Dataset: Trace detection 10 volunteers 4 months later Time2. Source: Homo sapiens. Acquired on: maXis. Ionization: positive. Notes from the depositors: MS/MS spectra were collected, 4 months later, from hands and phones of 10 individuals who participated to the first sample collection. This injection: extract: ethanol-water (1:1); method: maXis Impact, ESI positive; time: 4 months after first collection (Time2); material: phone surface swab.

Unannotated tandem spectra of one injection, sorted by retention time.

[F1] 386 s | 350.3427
97.100 <5%>, 109.101 <5%>, 111.116 <5%>, 137.133 <5%>, 139.115 <10%>, 142.159 <7%>, 149.136 <6%>, 155.140 <5%>, 170.152 <8%>, 171.106 <6%>, 177.056 <5%>, 208.130 <5%>, 209.156 <5%>, 249.182 <6%>, 258.190 <5%>, 285.872 <5%>, 303.312 <6%>, 317.264 <7%>, 321.315 <5%>, 323.304 <6%>, 328.197 <5%>, 350.342 <100%>

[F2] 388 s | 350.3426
95.083 <9%>, 97.104 <9%>, 109.099 <20%>, 138.130 <9%>, 150.117 <10%>, 153.161 <9%>, 156.135 <10%>, 163.151 <9%>, 166.077 <9%>, 177.167 <9%>, 182.193 <10%>, 190.165 <9%>, 194.180 <7%>, 211.103 <8%>, 241.938 <11%>, 256.046 <10%>, 304.915 <9%>, 321.318 <20%>, 322.310 <9%>, 323.326 <9%>, 334.300 <9%>, 350.340 <100%>

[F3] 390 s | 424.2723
99.087 <5%>, 133.090 <8%>, 135.120 <6%>, 143.071 <6%>, 150.103 <5%>, 218.924 <5%>, 231.164 <6%>, 267.200 <5%>, 308.069 <5%>, 324.326 <17%>, 333.693 <6%>, 349.241 <6%>, 363.229 <4%>, 376.334 <5%>, 379.156 <4%>, 381.142 <5%>, 383.184 <20%>, 385.178 <16%>, 385.698 <5%>, 399.241 <5%>, 403.007 <5%>, 424.271 <100%>

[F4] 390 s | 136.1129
117.963 <8%>, 119.053 <7%>, 121.086 <10%>, 122.082 <8%>, 134.098 <7%>, 136.112 <100%>

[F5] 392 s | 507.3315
133.087 <3%>, 161.979 <5%>, 175.031 <3%>, 177.115 <4%>, 221.156 <4%>, 227.064 <4%>, 251.181 <4%>, 259.116 <6%>, 267.167 <4%>, 303.233 <4%>, 309.177 <4%>, 393.207 <4%>, 405.897 <4%>, 421.237 <4%>, 435.192 <4%>, 464.345 <4%>, 475.295 <7%>, 475.827 <4%>, 479.738 <4%>, 486.264 <3%>, 505.312 <8%>, 507.331 <100%>

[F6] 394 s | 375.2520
147.116 <6%>, 155.106 <6%>, 213.127 <7%>, 248.184 <7%>, 249.109 <7%>, 252.726 <6%>, 285.133 <5%>, 287.190 <5%>, 295.191 <5%>, 303.236 <6%>, 307.144 <5%>, 318.176 <7%>, 333.297 <5%>, 339.110 <5%>, 339.143 <6%>, 342.199 <6%>, 352.697 <6%>, 355.326 <7%>, 359.234 <8%>, 373.196 <6%>, 373.277 <4%>, 375.248 <100%>

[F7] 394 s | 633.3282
133.092 <6%>, 182.104 <5%>, 250.948 <6%>, 273.143 <6%>, 289.146 <7%>, 322.236 <6%>, 329.200 <6%>, 343.157 <6%>, 375.240 <6%>, 389.746 <6%>, 393.227 <5%>, 404.355 <6%>, 427.331 <6%>, 457.275 <6%>, 466.359 <6%>, 473.364 <6%>, 513.382 <26%>, 514.378 <8%>, 544.395 <6%>, 559.346 <7%>, 631.416 <8%>, 633.326 <100%>

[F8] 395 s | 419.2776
80.958 <4%>, 85.098 <5%>, 117.064 <4%>, 163.078 <5%>, 171.077 <4%>, 187.072 <5%>, 213.048 <5%>, 227.196 <6%>, 240.056 <5%>, 250.016 <5%>, 251.074 <5%>, 293.146 <6%>, 309.160 <5%>, 315.219 <4%>, 329.186 <6%>, 349.226 <7%>, 353.165 <4%>, 395.170 <4%>, 408.729 <5%>, 417.217 <5%>, 417.249 <7%>, 419.276 <100%>

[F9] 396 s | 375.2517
89.057 <17%>, 155.068 <16%>, 159.142 <17%>, 177.085 <21%>, 194.130 <17%>, 217.141 <16%>, 256.237 <15%>, 293.235 <16%>, 305.152 <24%>, 309.121 <15%>, 312.310 <15%>, 321.169 <19%>, 333.141 <19%>, 333.250 <26%>, 341.204 <16%>, 342.218 <24%>, 353.207 <19%>, 353.707 <16%>, 364.736 <18%>, 369.162 <16%>, 373.211 <18%>, 375.252 <100%>

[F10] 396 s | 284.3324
97.100 <9%>, 99.125 <8%>, 105.964 <6%>, 107.087 <6%>, 125.100 <6%>, 129.127 <7%>, 133.099 <7%>, 136.124 <6%>, 137.129 <5%>, 139.108 <9%>, 150.139 <8%>, 155.143 <8%>, 167.144 <8%>, 171.135 <6%>, 181.165 <16%>, 185.149 <6%>, 205.195 <8%>, 219.201 <8%>, 247.244 <13%>, 265.256 <19%>, 266.249 <9%>, 284.331 <100%>

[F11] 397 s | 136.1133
91.120 <5%>, 136.112 <100%>

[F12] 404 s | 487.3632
109.103 <2%>, 134.086 <2%>, 137.123 <2%>, 149.134 <2%>, 201.160 <2%>, 221.159 <2%>, 237.050 <2%>, 280.151 <3%>, 300.214 <2%>, 374.223 <2%>, 384.350 <2%>, 412.301 <2%>, 427.210 <4%>, 428.208 <3%>, 444.776 <2%>, 453.278 <2%>, 455.471 <2%>, 484.238 <2%>, 484.312 <2%>, 485.312 <3%>, 485.340 <2%>, 487.361 <100%>

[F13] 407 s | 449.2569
159.102 <5%>, 190.101 <5%>, 203.968 <4%>, 209.125 <4%>, 251.169 <4%>, 267.151 <4%>, 325.272 <5%>, 353.202 <4%>, 369.299 <100%>, 369.958 <4%>, 370.299 <33%>, 372.696 <4%>, 384.183 <4%>, 407.330 <5%>, 409.189 <4%>, 409.224 <6%>, 410.207 <4%>, 421.358 <5%>, 431.253 <4%>, 431.301 <4%>, 447.269 <5%>, 449.254 <21%>

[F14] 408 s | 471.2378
97.067 <4%>, 105.075 <5%>, 111.112 <4%>, 144.928 <5%>, 161.099 <4%>, 177.106 <4%>, 195.065 <4%>, 199.077 <4%>, 205.023 <4%>, 232.133 <5%>, 249.176 <4%>, 270.148 <6%>, 291.122 <4%>, 303.212 <5%>, 346.242 <5%>, 351.274 <5%>, 373.207 <5%>, 391.269 <7%>, 395.353 <4%>, 410.208 <4%>, 469.186 <4%>, 471.233 <100%>

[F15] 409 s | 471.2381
82.945 <4%>, 123.082 <5%>, 129.089 <5%>, 134.107 <6%>, 155.098 <5%>, 188.102 <6%>, 193.061 <7%>, 195.122 <7%>, 206.091 <5%>, 209.182 <5%>, 220.142 <5%>, 250.200 <5%>, 367.277 <6%>, 385.201 <5%>, 391.345 <12%>, 393.341 <4%>, 395.373 <5%>, 412.317 <5%>, 413.397 <5%>, 422.179 <5%>, 469.378 <7%>, 471.239 <100%>

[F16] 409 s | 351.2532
107.090 <18%>, 123.121 <22%>, 134.111 <14%>, 137.092 <17%>, 205.001 <17%>, 221.147 <23%>, 226.953 <21%>, 230.194 <17%>, 235.203 <13%>, 253.194 <21%>, 254.244 <18%>, 261.868 <13%>, 304.261 <89%>, 305.262 <25%>, 307.147 <18%>, 310.207 <14%>, 311.214 <18%>, 316.230 <19%>, 333.311 <17%>, 349.192 <15%>, 349.362 <17%>, 351.258 <100%>

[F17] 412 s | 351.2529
89.936 <6%>, 97.063 <6%>, 141.011 <3%>, 211.130 <7%>, 219.213 <6%>, 226.106 <6%>, 226.956 <6%>, 227.202 <5%>, 247.157 <7%>, 279.229 <5%>, 290.112 <4%>, 304.260 <10%>, 313.282 <5%>, 333.301 <5%>, 335.174 <7%>, 347.376 <4%>, 348.200 <5%>, 348.970 <5%>, 349.148 <4%>, 349.178 <8%>, 349.265 <11%>, 351.252 <100%>

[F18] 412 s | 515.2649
133.093 <5%>, 219.083 <5%>, 221.130 <5%>, 227.064 <6%>, 234.983 <5%>, 261.125 <5%>, 273.180 <6%>, 319.217 <5%>, 328.237 <5%>, 337.002 <6%>, 345.169 <5%>, 418.748 <6%>, 435.300 <5%>, 435.368 <8%>, 436.377 <8%>, 445.230 <5%>, 461.280 <6%>, 490.995 <5%>, 491.315 <5%>, 512.443 <6%>, 513.358 <21%>, 515.264 <100%>

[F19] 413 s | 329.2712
92.997 <37%>, 111.085 <44%>, 111.112 <49%>, 118.084 <41%>, 121.101 <44%>, 123.117 <52%>, 135.117 <52%>, 141.129 <40%>, 149.131 <77%>, 157.125 <41%>, 177.104 <43%>, 181.158 <42%>, 219.215 <76%>, 237.220 <100%>, 239.237 <43%>, 256.241 <35%>, 268.263 <38%>, 282.282 <63%>, 289.152 <49%>, 293.344 <35%>, 311.256 <35%>, 317.112 <47%>

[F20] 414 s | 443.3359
179.069 <3%>, 199.018 <3%>, 215.127 <3%>, 215.177 <3%>, 229.159 <3%>, 251.238 <3%>, 255.155 <3%>, 277.058 <3%>, 279.159 <3%>, 291.112 <3%>, 299.195 <3%>, 299.264 <3%>, 309.212 <3%>, 313.211 <3%>, 319.227 <3%>, 333.103 <5%>, 335.214 <3%>, 383.274 <3%>, 389.110 <3%>, 389.166 <4%>, 441.306 <3%>, 443.335 <100%>

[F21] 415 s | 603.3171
89.059 <2%>, 133.086 <3%>, 159.079 <2%>, 185.095 <2%>, 239.091 <3%>, 275.190 <2%>, 288.152 <2%>, 291.170 <2%>, 299.288 <2%>, 309.125 <3%>, 309.219 <2%>, 397.330 <2%>, 483.362 <7%>, 484.372 <3%>, 523.357 <3%>, 523.420 <5%>, 524.422 <3%>, 539.354 <2%>, 600.328 <3%>, 600.835 <3%>, 601.375 <4%>, 603.314 <100%>

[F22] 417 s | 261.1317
143.062 <10%>, 203.150 <10%>, 221.144 <9%>, 222.187 <10%>, 230.103 <11%>, 232.121 <10%>, 243.131 <12%>, 249.132 <14%>, 252.056 <12%>, 259.023 <5%>, 261.132 <100%>

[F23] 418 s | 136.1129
135.102 <4%>, 136.033 <3%>, 136.054 <6%>, 136.071 <12%>, 136.113 <100%>

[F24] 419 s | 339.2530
91.053 <43%>, 111.120 <42%>, 131.006 <37%>, 147.036 <32%>, 165.132 <23%>, 171.142 <23%>, 203.039 <61%>, 226.201 <29%>, 245.137 <45%>, 247.122 <28%>, 261.807 <21%>, 270.967 <24%>, 301.195 <33%>, 313.348 <24%>, 321.247 <22%>, 321.321 <21%>, 323.254 <21%>, 337.095 <36%>, 337.238 <22%>, 337.272 <26%>, 337.319 <28%>, 339.253 <100%>

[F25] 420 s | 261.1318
198.948 <11%>, 222.186 <12%>, 243.168 <16%>, 245.143 <12%>, 257.140 <14%>, 261.129 <100%>

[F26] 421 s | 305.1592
91.057 <17%>, 120.849 <2%>, 151.092 <13%>, 153.122 <19%>, 177.161 <10%>, 200.115 <14%>, 222.080 <7%>, 258.114 <24%>, 263.197 <6%>, 278.215 <13%>, 303.135 <34%>, 305.157 <100%>

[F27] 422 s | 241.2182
96.097 <34%>, 97.061 <36%>, 97.096 <47%>, 107.090 <32%>, 108.916 <12%>, 115.072 <44%>, 125.096 <39%>, 149.131 <36%>, 153.124 <42%>, 163.151 <33%>, 165.102 <38%>, 165.171 <19%>, 185.149 <34%>, 186.158 <33%>, 205.188 <36%>, 207.138 <34%>, 209.124 <40%>, 223.202 <75%>, 224.105 <43%>, 224.206 <23%>, 224.227 <12%>, 241.218 <100%>

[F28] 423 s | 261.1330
80.946 <7%>, 153.087 <10%>, 185.014 <10%>, 189.998 <4%>, 203.139 <8%>, 225.143 <12%>, 227.145 <6%>, 240.207 <7%>, 248.031 <1%>, 261.133 <100%>

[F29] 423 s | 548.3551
89.058 <8%>, 139.077 <9%>, 217.190 <7%>, 224.081 <7%>, 255.120 <9%>, 271.157 <8%>, 274.088 <8%>, 303.243 <7%>, 311.151 <8%>, 335.145 <8%>, 349.204 <9%>, 434.304 <7%>, 507.091 <7%>, 511.267 <8%>, 511.754 <9%>, 543.327 <10%>, 545.369 <7%>, 545.382 <16%>, 546.332 <11%>, 546.397 <11%>, 546.849 <8%>, 548.353 <100%>

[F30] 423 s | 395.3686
95.087 <44%>, 107.084 <45%>, 109.102 <57%>, 133.102 <89%>, 134.107 <46%>, 137.131 <52%>, 145.099 <48%>, 159.116 <52%>, 161.129 <52%>, 171.114 <43%>, 173.130 <69%>, 199.145 <52%>, 209.188 <44%>, 239.098 <55%>, 273.255 <55%>, 289.294 <48%>, 312.134 <44%>, 339.165 <52%>, 344.230 <45%>, 393.217 <53%>, 393.289 <45%>, 395.367 <100%>

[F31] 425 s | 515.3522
83.047 <9%>, 97.120 <12%>, 115.078 <8%>, 133.081 <8%>, 179.112 <11%>, 199.100 <8%>, 232.127 <8%>, 237.114 <9%>, 254.142 <9%>, 308.230 <9%>, 376.193 <9%>, 377.255 <9%>, 435.350 <10%>, 435.379 <8%>, 453.258 <11%>, 454.207 <8%>, 479.302 <9%>, 506.106 <9%>, 512.321 <9%>, 512.393 <13%>, 513.348 <31%>, 515.355 <100%>

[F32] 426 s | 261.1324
109.030 <11%>, 137.099 <9%>, 203.139 <11%>, 222.186 <9%>, 251.285 <4%>, 259.064 <4%>, 261.131 <100%>

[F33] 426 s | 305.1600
205.197 <29%>, 212.244 <15%>, 221.005 <15%>, 224.817 <22%>, 245.078 <9%>, 258.226 <24%>, 265.141 <14%>, 269.884 <16%>, 272.197 <25%>, 289.193 <18%>, 299.074 <8%>, 303.139 <14%>, 305.159 <100%>

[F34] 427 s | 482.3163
95.101 <5%>, 102.063 <5%>, 157.012 <5%>, 174.134 <5%>, 193.094 <6%>, 195.060 <5%>, 195.127 <5%>, 261.170 <5%>, 300.142 <7%>, 311.235 <5%>, 407.338 <5%>, 424.213 <10%>, 424.272 <5%>, 440.289 <5%>, 442.215 <6%>, 455.243 <5%>, 471.816 <7%>, 474.283 <5%>, 479.803 <5%>, 480.303 <8%>, 480.322 <9%>, 482.312 <100%>

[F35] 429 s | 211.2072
81.069 <32%>, 85.101 <74%>, 96.003 <16%>, 109.098 <30%>, 111.116 <38%>, 112.119 <31%>, 123.124 <43%>, 137.132 <77%>, 153.095 <43%>, 172.110 <36%>, 187.001 <27%>, 193.191 <41%>, 211.204 <100%>

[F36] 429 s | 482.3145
95.085 <11%>, 111.081 <13%>, 160.168 <19%>, 163.052 <13%>, 177.114 <11%>, 183.110 <14%>, 229.189 <12%>, 233.156 <14%>, 243.156 <11%>, 273.094 <13%>, 345.161 <16%>, 373.715 <13%>, 403.295 <12%>, 411.259 <11%>, 423.223 <11%>, 442.249 <12%>, 443.334 <13%>, 452.228 <14%>, 480.296 <22%>, 480.332 <23%>, 480.776 <17%>, 482.313 <100%>

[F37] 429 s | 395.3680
107.072 <30%>, 111.118 <15%>, 117.072 <16%>, 121.101 <23%>, 125.144 <18%>, 131.091 <15%>, 133.104 <26%>, 145.101 <39%>, 157.101 <28%>, 159.115 <57%>, 165.164 <16%>, 187.028 <16%>, 205.197 <15%>, 229.195 <16%>, 235.247 <15%>, 249.069 <15%>, 255.206 <27%>, 285.169 <15%>, 286.179 <18%>, 349.226 <17%>, 393.214 <29%>, 395.368 <100%>

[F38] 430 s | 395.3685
99.115 <14%>, 107.088 <17%>, 113.139 <18%>, 127.075 <14%>, 134.102 <15%>, 139.152 <16%>, 159.117 <29%>, 161.132 <15%>, 163.144 <15%>, 187.144 <16%>, 196.204 <14%>, 199.156 <14%>, 219.016 <14%>, 241.196 <15%>, 271.101 <15%>, 275.279 <15%>, 290.291 <14%>, 325.190 <17%>, 352.361 <14%>, 393.205 <25%>, 393.302 <15%>, 395.365 <100%>

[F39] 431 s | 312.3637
81.074 <2%>, 96.089 <2%>, 149.139 <1%>, 150.137 <1%>, 157.122 <1%>, 183.196 <1%>, 195.179 <1%>, 204.984 <2%>, 212.236 <1%>, 220.216 <1%>, 247.232 <1%>, 273.900 <1%>, 279.222 <1%>, 281.191 <1%>, 293.255 <1%>, 293.280 <3%>, 294.248 <1%>, 296.324 <1%>, 303.184 <1%>, 305.969 <1%>, 310.358 <1%>, 312.363 <100%>

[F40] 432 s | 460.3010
137.129 <46%>, 163.146 <38%>, 185.103 <29%>, 215.180 <29%>, 232.127 <29%>, 237.148 <30%>, 246.247 <32%>, 318.208 <33%>, 324.196 <32%>, 382.274 <29%>, 383.313 <59%>, 383.352 <34%>, 386.233 <28%>, 416.271 <30%>, 416.307 <28%>, 423.325 <32%>, 439.304 <33%>, 443.355 <27%>, 458.279 <28%>, 458.309 <29%>, 458.373 <28%>, 460.300 <100%>

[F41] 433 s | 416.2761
84.958 <4%>, 95.050 <5%>, 109.101 <4%>, 111.051 <5%>, 121.110 <4%>, 141.053 <4%>, 150.129 <7%>, 155.096 <5%>, 175.112 <5%>, 192.012 <4%>, 195.096 <4%>, 215.186 <4%>, 232.124 <3%>, 239.243 <7%>, 275.272 <4%>, 318.691 <5%>, 339.287 <5%>, 347.258 <4%>, 373.353 <5%>, 393.266 <4%>, 407.764 <4%>, 416.274 <100%>

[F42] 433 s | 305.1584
109.105 <12%>, 110.854 <6%>, 129.990 <11%>, 153.082 <8%>, 163.108 <10%>, 173.137 <7%>, 182.078 <7%>, 187.150 <9%>, 188.856 <6%>, 233.083 <9%>, 261.222 <10%>, 305.157 <100%>

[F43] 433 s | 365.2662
93.070 <25%>, 151.128 <27%>, 203.908 <26%>, 226.953 <27%>, 245.093 <28%>, 262.133 <36%>, 271.321 <22%>, 289.160 <27%>, 292.149 <37%>, 297.167 <25%>, 303.191 <29%>, 303.253 <32%>, 304.245 <46%>, 306.182 <37%>, 323.250 <25%>, 347.232 <27%>, 350.164 <32%>, 355.157 <30%>, 361.740 <27%>, 363.246 <69%>, 363.286 <57%>, 365.266 <100%>

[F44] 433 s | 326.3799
98.066 <15%>, 127.151 <12%>, 174.965 <15%>, 186.232 <21%>, 194.199 <18%>, 195.168 <16%>, 213.199 <8%>, 247.241 <5%>, 251.229 <9%>, 282.180 <14%>, 286.290 <9%>, 303.212 <12%>, 307.277 <8%>, 309.275 <12%>, 326.378 <100%>

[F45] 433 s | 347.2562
100.072 <6%>, 109.101 <25%>, 110.105 <18%>, 135.111 <16%>, 159.084 <22%>, 201.186 <29%>, 227.172 <25%>, 228.193 <29%>, 233.111 <23%>, 244.835 <16%>, 249.022 <27%>, 267.180 <16%>, 295.160 <9%>, 296.187 <16%>, 301.129 <22%>, 303.184 <24%>, 305.211 <14%>, 321.315 <18%>, 327.249 <22%>, 329.225 <25%>, 345.165 <16%>, 347.253 <100%>

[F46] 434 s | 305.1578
90.981 <16%>, 95.093 <3%>, 98.943 <9%>, 189.004 <11%>, 215.189 <15%>, 229.084 <8%>, 239.043 <12%>, 265.212 <4%>, 292.693 <16%>, 301.233 <8%>, 305.158 <100%>

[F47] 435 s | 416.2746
95.087 <24%>, 134.091 <17%>, 141.056 <21%>, 159.067 <12%>, 166.979 <17%>, 217.143 <18%>, 249.141 <13%>, 281.254 <10%>, 295.198 <11%>, 304.211 <16%>, 335.210 <13%>, 339.315 <22%>, 349.185 <14%>, 373.230 <15%>, 380.319 <10%>, 393.247 <13%>, 395.729 <14%>, 396.359 <15%>, 406.222 <10%>, 414.243 <13%>, 414.315 <14%>, 416.276 <100%>

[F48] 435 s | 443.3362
119.088 <11%>, 136.119 <10%>, 139.037 <13%>, 151.101 <11%>, 171.114 <11%>, 175.154 <14%>, 187.069 <15%>, 201.022 <13%>, 237.218 <11%>, 239.144 <10%>, 255.238 <13%>, 313.271 <12%>, 320.245 <10%>, 333.119 <10%>, 361.334 <26%>, 362.332 <15%>, 383.220 <10%>, 397.342 <10%>, 441.228 <15%>, 441.325 <11%>, 441.369 <12%>, 443.333 <100%>

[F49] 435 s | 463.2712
80.945 <10%>, 129.988 <9%>, 149.134 <12%>, 165.020 <12%>, 169.123 <9%>, 255.088 <10%>, 308.079 <9%>, 324.738 <13%>, 383.312 <100%>, 384.317 <22%>, 385.304 <15%>, 394.273 <13%>, 411.348 <10%>, 423.293 <9%>, 425.293 <9%>, 445.373 <9%>, 455.773 <10%>, 460.792 <14%>, 461.245 <11%>, 461.282 <21%>, 461.367 <10%>, 463.275 <19%>

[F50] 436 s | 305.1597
81.074 <9%>, 107.069 <2%>, 108.068 <3%>, 109.101 <10%>, 135.129 <9%>, 184.173 <11%>, 188.148 <13%>, 264.208 <7%>, 264.959 <7%>, 265.212 <6%>, 285.166 <6%>, 285.687 <10%>, 289.149 <10%>, 289.257 <8%>, 305.158 <100%>

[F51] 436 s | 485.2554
89.057 <6%>, 145.100 <6%>, 157.120 <5%>, 195.123 <9%>, 214.072 <6%>, 253.193 <6%>, 275.196 <5%>, 319.184 <7%>, 327.188 <6%>, 391.200 <7%>, 405.355 <7%>, 406.362 <6%>, 419.326 <6%>, 421.206 <6%>, 438.840 <8%>, 442.349 <6%>, 461.313 <8%>, 467.381 <6%>, 469.289 <9%>, 482.809 <5%>, 483.331 <8%>, 485.251 <100%>

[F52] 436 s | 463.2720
121.028 <16%>, 133.099 <11%>, 195.096 <11%>, 224.164 <12%>, 233.180 <11%>, 277.180 <10%>, 279.102 <9%>, 303.132 <10%>, 336.151 <10%>, 338.190 <10%>, 383.313 <100%>, 384.317 <20%>, 386.307 <13%>, 412.369 <10%>, 423.221 <20%>, 449.257 <11%>, 460.301 <10%>, 460.348 <13%>, 461.250 <10%>, 461.291 <17%>, 461.327 <17%>, 463.267 <24%>

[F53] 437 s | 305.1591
95.087 <13%>, 135.130 <5%>, 229.189 <12%>, 237.151 <13%>, 283.086 <9%>, 287.176 <19%>, 290.182 <10%>, 305.157 <100%>

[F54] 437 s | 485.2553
113.124 <13%>, 149.131 <14%>, 195.121 <45%>, 196.129 <19%>, 204.135 <12%>, 215.148 <12%>, 216.926 <17%>, 245.133 <12%>, 254.247 <12%>, 300.290 <11%>, 313.279 <14%>, 356.215 <17%>, 370.172 <12%>, 376.370 <12%>, 405.358 <35%>, 406.354 <23%>, 416.267 <15%>, 441.291 <12%>, 469.281 <15%>, 482.789 <15%>, 483.253 <13%>, 485.251 <100%>

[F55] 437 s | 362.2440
89.057 <7%>, 95.085 <16%>, 110.082 <8%>, 121.055 <18%>, 155.076 <9%>, 158.961 <9%>, 191.097 <13%>, 226.951 <17%>, 234.986 <8%>, 243.159 <11%>, 248.193 <10%>, 261.160 <8%>, 263.148 <12%>, 302.138 <10%>, 307.154 <10%>, 310.691 <10%>, 322.246 <8%>, 322.271 <7%>, 323.190 <8%>, 360.269 <13%>, 360.363 <9%>, 362.241 <100%>

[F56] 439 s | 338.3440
93.074 <16%>, 97.069 <15%>, 97.098 <17%>, 100.118 <16%>, 107.081 <14%>, 109.102 <14%>, 114.087 <33%>, 121.102 <14%>, 128.105 <16%>, 163.143 <14%>, 173.119 <17%>, 183.116 <14%>, 195.174 <16%>, 212.201 <14%>, 213.202 <18%>, 237.044 <16%>, 250.277 <15%>, 296.306 <16%>, 303.307 <19%>, 321.214 <15%>, 321.316 <24%>, 338.342 <100%>

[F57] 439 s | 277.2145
101.064 <67%>, 109.105 <68%>, 137.124 <87%>, 149.022 <100%>, 188.979 <64%>, 228.906 <51%>, 244.990 <77%>, 251.159 <84%>, 258.165 <84%>, 261.218 <48%>, 264.985 <26%>

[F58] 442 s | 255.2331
83.050 <20%>, 83.089 <26%>, 93.071 <22%>, 97.066 <23%>, 97.103 <45%>, 107.087 <26%>, 111.114 <21%>, 121.103 <32%>, 123.118 <22%>, 129.090 <33%>, 135.115 <33%>, 143.105 <22%>, 149.132 <41%>, 153.127 <23%>, 157.121 <24%>, 163.145 <26%>, 171.137 <22%>, 195.169 <25%>, 219.212 <64%>, 237.220 <100%>, 238.227 <39%>, 255.236 <63%>

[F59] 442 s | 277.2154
132.073 <22%>, 135.113 <61%>, 166.085 <23%>, 166.108 <24%>, 191.067 <26%>, 197.131 <27%>, 212.244 <6%>, 234.136 <11%>, 237.228 <20%>, 243.199 <10%>, 244.131 <27%>, 253.144 <27%>, 275.114 <23%>, 277.212 <100%>

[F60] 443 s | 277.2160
95.083 <15%>, 153.091 <30%>, 158.961 <26%>, 177.130 <30%>, 240.994 <29%>, 254.075 <45%>, 255.123 <36%>, 277.213 <100%>

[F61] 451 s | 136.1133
117.933 <4%>, 121.087 <5%>, 126.972 <3%>, 134.090 <4%>, 136.113 <100%>

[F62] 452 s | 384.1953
81.073 <20%>, 135.118 <21%>, 159.114 <19%>, 173.132 <25%>, 174.134 <21%>, 203.076 <26%>, 212.195 <22%>, 237.246 <24%>, 254.205 <21%>, 264.302 <21%>, 272.064 <26%>, 279.268 <23%>, 325.225 <27%>, 335.185 <27%>, 338.344 <29%>, 339.336 <19%>, 342.257 <23%>, 348.311 <22%>, 355.907 <27%>, 367.334 <27%>, 382.429 <34%>, 384.194 <100%>

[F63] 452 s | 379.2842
90.865 <8%>, 123.120 <10%>, 139.994 <8%>, 142.936 <9%>, 146.101 <9%>, 158.958 <9%>, 183.134 <7%>, 226.953 <9%>, 231.182 <12%>, 232.081 <7%>, 250.080 <10%>, 261.147 <6%>, 269.093 <7%>, 323.333 <5%>, 335.341 <7%>, 337.177 <8%>, 350.260 <6%>, 360.249 <9%>, 361.240 <5%>, 363.319 <8%>, 377.318 <9%>, 379.283 <100%>
